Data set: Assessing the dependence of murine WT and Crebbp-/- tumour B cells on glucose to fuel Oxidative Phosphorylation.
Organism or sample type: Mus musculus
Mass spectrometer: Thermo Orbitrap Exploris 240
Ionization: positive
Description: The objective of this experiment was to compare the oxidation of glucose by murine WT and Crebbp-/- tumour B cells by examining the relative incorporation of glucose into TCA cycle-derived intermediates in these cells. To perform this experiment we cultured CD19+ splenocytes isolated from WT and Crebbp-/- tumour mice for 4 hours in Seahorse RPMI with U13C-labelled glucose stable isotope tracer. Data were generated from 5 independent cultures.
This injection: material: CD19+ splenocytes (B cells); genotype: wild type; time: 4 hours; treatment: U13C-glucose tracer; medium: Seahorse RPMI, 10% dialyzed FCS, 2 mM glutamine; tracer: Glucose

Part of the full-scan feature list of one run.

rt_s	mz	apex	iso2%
725	330.264	4.3e4	-
725	208.170	4.0e4	-
725	526.432	4.0e4	-
728	201.973	7.0e4	-
728	112.076	3.9e4	-
729	161.107	3.4e5	-
729	104.072	5.9e4	-
730	220.925	1.2e5	-
730	130.086	8.5e4	-
730	370.001	6.9e4	-
731	147.113	4.1e5	-
731	358.201	2.2e5	-
732	84.081	5.3e4	-
734	461.139	4.7e4	-
736	212.099	6.6e5	-
737	194.085	8.3e5	-
738	446.169	7.1e4	-
739	238.643	1.0e5	-
739	828.591	4.3e4	-
741	209.069	4.3e4	-
746	212.138	5.3e4	-
747	172.152	4.2e4	-
748	709.648	5.7e4	-
749	128.071	5.8e4	-
751	175.113	1.6e5	-
751	98.071	9.6e4	-
752	175.124	1.9e5	-
752	175.112	9.9e4	-
753	291.069	1.3e5	-
753	175.126	1.0e5	-
754	212.099	7.4e5	-
754	295.078	6.3e4	-
754	391.983	4.6e4	-
755	116.071	1.6e5	-
755	368.196	5.3e4	-
755	226.993	4.2e4	-
755	239.932	4.0e4	-
756	194.085	8.2e5	-
756	158.092	1.1e5	-
756	597.295	1.1e5	-
756	219.083	7.6e4	-
756	157.108	5.0e4	-
757	176.116	5.0e5	-
757	175.124	2.9e5	-
757	197.101	2.5e5	-
757	130.098	2.2e5	-
757	127.098	1.3e5	-
757	709.935	1.1e5	-
757	192.159	7.4e4	-
757	254.092	5.3e4	-
758	175.114	2.3e5	-
758	621.194	6.1e4	-
758	175.151	4.7e4	-
759	621.319	6.2e4	-
759	174.087	4.7e4	-
759	212.054	4.2e4	-
760	185.092	4.4e4	-
763	212.089	3.2e5	-
764	161.107	3.5e5	-
764	195.138	4.0e4	-
765	213.101	9.3e4	-
765	828.424	5.4e4	-
766	275.091	7.0e4	-
766	175.133	5.1e4	-
769	139.018	1.8e5	-
769	621.319	6.6e4	-
769	239.149	3.9e4	-
770	512.235	4.9e4	-
771	621.570	4.3e4	-
775	194.085	7.8e5	-
775	212.139	4.3e4	-
776	621.444	6.7e4	-
777	827.922	5.3e4	-
778	194.085	7.8e5	-
778	710.364	6.0e4	-
779	274.057	5.0e4	-
780	212.108	5.7e4	-
780	828.591	4.2e4	-
781	313.934	5.2e4	-
786	216.123	4.0e4	-
787	172.133	1.0e5	-
787	154.044	5.3e4	-
788	212.099	5.7e5	-
788	212.103	2.5e5	11
792	194.085	8.0e5	-
792	252.049	4.1e4	-
792	316.162	4.0e4	-
796	212.110	4.0e4	-
799	193.095	1.5e5	-
800	123.040	1.7e5	-
801	212.053	5.1e4	-
803	212.099	5.6e5	-
803	100.078	4.3e4	-
805	252.049	4.8e4	-
806	212.089	3.3e5	-
806	215.094	1.4e5	-
806	828.591	4.6e4	-
810	212.137	5.0e4	-
811	194.085	8.3e5	-
811	125.071	5.0e4	-
